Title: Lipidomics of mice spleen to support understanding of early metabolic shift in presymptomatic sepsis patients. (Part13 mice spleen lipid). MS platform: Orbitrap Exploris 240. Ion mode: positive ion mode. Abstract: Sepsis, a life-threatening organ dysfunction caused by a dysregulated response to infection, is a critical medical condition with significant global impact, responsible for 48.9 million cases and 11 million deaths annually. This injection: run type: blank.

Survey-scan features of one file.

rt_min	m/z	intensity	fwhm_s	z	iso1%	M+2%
13.22	766.564	3.8e5	5	-	-	-
13.22	809.093	3.5e5	9	-	-	-
13.22	787.203	3.4e5	4	-	-	-
13.22	780.073	3.4e5	9	-	-	-
13.22	766.940	3.3e5	8	-	-	-
13.22	774.195	3.0e5	7	-	-	-
13.22	878.645	2.8e5	9	-	-	-
13.22	747.550	2.7e5	5	3	79	-
13.22	828.105	2.6e5	3	-	-	-
13.22	1096.561	2.5e5	7	2	139	-
13.22	1100.336	2.4e5	3	-	-	-
13.22	754.555	2.3e5	7	-	-	-
13.22	770.816	2.2e5	6	-	-	-
13.23	799.590	6.6e5	12	-	-	-
13.23	745.549	4.9e5	15	-	-	-
13.23	799.840	4.7e5	9	-	-	-
13.23	825.606	4.6e5	14	-	-	-
13.23	482.405	4.5e5	18	-	-	-
13.23	818.100	4.5e5	12	2	71	-
13.23	840.119	4.4e5	7	-	-	-
13.23	888.651	4.4e5	14	-	-	-
13.23	738.044	4.3e5	5	-	-	-
13.23	526.431	4.1e5	24	-	-	-
13.23	730.539	3.9e5	13	2	68	-
13.23	805.342	3.7e5	8	-	-	-
13.23	779.948	3.3e5	7	-	-	-
13.23	881.059	3.3e5	7	-	-	-
13.23	778.195	3.2e5	6	-	-	-
13.23	1111.574	3.2e5	12	-	-	-
13.23	718.532	3.1e5	10	-	-	-
13.23	743.047	2.7e5	6	-	-	-
13.23	871.637	2.3e5	8	-	-	-
13.24	743.547	6.7e5	11	-	-	-
13.24	832.489	6.4e5	9	-	-	-
13.24	812.597	6.1e5	8	1	73	-
13.24	820.102	5.6e5	5	-	-	-
13.24	735.542	5.4e5	9	-	-	-
13.24	748.552	4.9e5	14	-	-	-
13.24	799.962	4.7e5	7	-	-	-
13.24	794.336	4.5e5	10	-	-	-
13.24	778.073	4.4e5	7	2	100	-
13.24	757.558	4.3e5	9	-	-	-
13.24	807.094	4.2e5	12	2	75	-
13.24	831.110	4.1e5	6	-	-	-
13.24	781.451	4.1e5	9	-	-	-
13.24	438.379	3.8e5	31	-	-	-
13.24	732.543	3.8e5	10	-	-	-
13.24	779.699	3.7e5	8	-	-	-
13.24	817.849	3.5e5	7	-	-	-
13.24	798.337	3.1e5	5	-	-	-
13.24	540.447	2.8e5	19	-	-	-
13.24	791.083	2.7e5	10	2	111	-
13.24	361.366	2.7e5	15	-	-	-
13.24	774.317	2.4e5	7	-	-	-
13.25	750.557	8.0e5	13	1	72	-
13.25	761.561	7.5e5	6	1	38	51
13.25	794.585	6.6e5	4	-	-	-
13.25	821.727	6.4e5	5	-	-	-
13.25	787.079	5.8e5	9	2	64	-
13.25	799.714	5.5e5	9	-	-	-
13.25	819.852	4.8e5	7	-	-	-
13.25	807.218	4.7e5	10	-	-	-
13.25	814.348	4.5e5	6	-	-	-
13.25	788.702	4.3e5	8	-	-	-
13.25	869.645	4.1e5	18	-	-	-
13.25	781.700	4.0e5	7	-	-	-
13.25	794.210	3.7e5	9	-	-	-
13.25	784.243	3.6e5	9	-	-	-
13.25	755.222	3.4e5	6	-	-	-
13.25	774.072	3.4e5	12	-	-	-
13.25	763.066	3.2e5	5	2	120	-
13.25	806.967	3.2e5	7	-	-	-
13.25	720.537	3.2e5	10	3	109	-
13.25	765.063	3.1e5	9	-	-	-
13.25	777.946	3.1e5	7	-	-	-
13.25	452.394	3.0e5	20	-	-	-
13.25	496.421	2.9e5	16	-	-	-
13.25	424.364	2.9e5	12	-	-	-
13.25	913.669	2.9e5	6	-	-	-
13.25	769.067	2.7e5	5	-	-	-
13.25	893.661	2.3e5	9	-	-	-
13.26	834.615	7.6e5	6	-	-	-
13.26	790.706	6.3e5	8	-	-	-
13.26	796.085	5.4e5	9	-	-	-
13.26	823.606	5.1e5	8	-	-	-
13.26	624.237	5.1e5	12	1	53	-
13.26	827.357	4.6e5	7	-	-	-
13.26	805.592	4.5e5	10	-	-	-
13.26	834.484	4.4e5	6	-	-	-
13.26	841.867	4.3e5	6	-	-	-
13.26	767.065	4.1e5	12	-	-	-
13.26	821.851	3.8e5	4	-	-	-
13.26	783.203	3.7e5	12	2	98	-
13.26	770.443	3.7e5	3	-	-	-
13.26	854.625	3.6e5	7	-	-	-
13.26	1111.322	3.6e5	7	2	67	-
13.26	719.536	3.5e5	3	-	-	-
13.26	750.220	3.5e5	10	-	-	-
13.26	803.094	3.3e5	9	-	-	-
13.26	904.674	3.2e5	10	-	-	-
13.26	763.314	2.7e5	7	-	-	-
13.26	849.625	2.7e5	7	-	-	-
13.26	892.520	2.7e5	3	-	-	-
13.27	708.512	1.6e6	66	1	46	-
13.27	801.589	7.5e5	11	-	-	-
13.27	766.235	6.7e5	7	-	-	-
13.27	785.203	6.3e5	9	-	-	-
13.27	808.845	6.3e5	7	-	-	-
13.27	781.577	5.5e5	10	-	-	-
13.27	816.100	5.4e5	9	-	-	-
13.27	769.567	5.2e5	9	1	76	-
13.27	777.827	5.1e5	5	-	-	-
13.27	808.970	5.0e5	8	-	-	-
13.27	790.957	4.9e5	4	-	-	-
13.27	835.989	4.9e5	5	-	-	-
13.27	803.216	4.8e5	5	2	68	-
13.27	803.467	4.8e5	9	-	-	-
13.27	838.115	4.8e5	9	-	-	-
13.27	826.982	4.7e5	6	-	-	-
13.27	828.859	4.5e5	7	-	-	-
13.27	839.741	4.2e5	10	-	-	-
13.27	841.617	4.1e5	12	-	-	-
13.27	830.734	4.0e5	9	-	-	-
13.27	916.084	3.9e5	4	-	-	-
13.27	867.136	3.9e5	10	2	134	-
13.27	1125.831	3.8e5	10	2	94	-
13.27	789.080	3.6e5	13	-	-	-
13.27	790.830	3.6e5	8	-	-	-
13.27	856.129	3.5e5	7	2	86	-
13.27	1125.584	3.2e5	5	-	-	-
13.27	788.957	3.1e5	4	-	-	-
13.27	1140.593	2.9e5	11	-	-	-
13.27	765.313	2.5e5	8	-	-	-
13.27	933.693	2.3e5	10	-	-	-
13.27	738.989	2.3e5	5	-	-	-
13.29	810.597	9.4e5	5	-	-	-
13.29	814.474	6.1e5	3	-	-	-
13.29	758.224	5.8e5	8	1	37	-
13.29	740.217	5.8e5	6	-	-	-
13.29	783.576	5.7e5	12	-	-	-
13.29	815.975	5.6e5	7	2	80	-
13.29	768.010	5.6e5	6	-	-	-
13.29	816.223	5.2e5	5	-	-	-
13.29	810.347	5.2e5	7	-	-	-
13.29	797.712	5.1e5	9	-	-	-
13.29	830.858	5.1e5	6	-	-	-
13.29	774.452	5.1e5	10	-	-	-
13.29	783.452	5.0e5	6	-	-	-
13.29	767.787	4.9e5	7	-	-	-
13.29	881.649	4.9e5	8	-	-	-
13.29	763.007	4.8e5	5	-	-	-
13.29	892.660	4.7e5	12	-	-	-
13.29	767.898	4.7e5	9	-	-	-
13.29	825.231	4.6e5	7	-	-	-
13.29	915.679	4.6e5	8	-	-	-
13.29	797.587	4.6e5	6	-	-	-
13.29	779.457	4.3e5	7	-	-	-
13.29	817.979	4.2e5	7	-	-	-
13.29	890.653	4.1e5	10	-	-	-
13.29	811.097	4.1e5	10	-	-	-
13.29	816.348	4.0e5	9	-	-	-
13.29	825.356	3.6e5	9	-	-	-
13.29	810.970	3.6e5	5	-	-	-
13.29	756.057	3.6e5	4	2	149	-
13.29	761.675	3.5e5	5	-	-	-
13.29	803.339	3.5e5	5	-	-	-
13.29	846.997	3.5e5	6	-	-	-
13.29	753.445	3.4e5	7	-	-	-
13.29	780.796	3.4e5	5	-	-	-
13.29	788.834	3.3e5	7	-	-	-
13.29	750.436	3.1e5	6	-	-	-
13.29	1009.745	3.0e5	14	-	-	-
13.29	992.737	2.9e5	16	-	-	-
13.29	1140.846	2.9e5	7	-	-	-
13.29	665.460	2.3e5	9	-	-	-
13.29	893.070	2.3e5	7	-	-	-
13.30	202.078	1.4e6	29	-	-	-
13.30	785.581	8.4e5	6	-	-	-
13.30	832.236	8.0e5	9	-	-	-
13.30	759.564	7.8e5	16	-	-	-
13.30	830.486	6.3e5	8	-	-	-
13.30	817.605	6.1e5	12	-	-	-
13.30	810.721	5.9e5	7	-	-	-
13.30	775.908	5.7e5	7	-	-	-
13.30	780.575	5.6e5	9	-	-	-
13.30	764.782	4.8e5	5	-	-	-
13.30	837.991	4.8e5	7	-	-	-
13.30	762.896	4.7e5	10	-	-	-
13.30	797.836	4.6e5	9	-	-	-
13.30	915.880	4.5e5	8	-	-	-
13.30	837.866	4.4e5	10	-	-	-
13.30	753.222	4.2e5	10	3	97	-
13.30	836.617	4.2e5	10	-	-	-
13.30	797.964	4.2e5	9	2	102	-
13.30	745.217	4.2e5	7	-	-	-
13.30	786.956	4.1e5	9	-	-	-
13.30	927.689	4.0e5	11	-	-	-
13.30	857.634	4.0e5	16	-	-	-
13.30	754.890	4.0e5	7	-	-	-
13.30	779.825	3.8e5	9	-	-	-
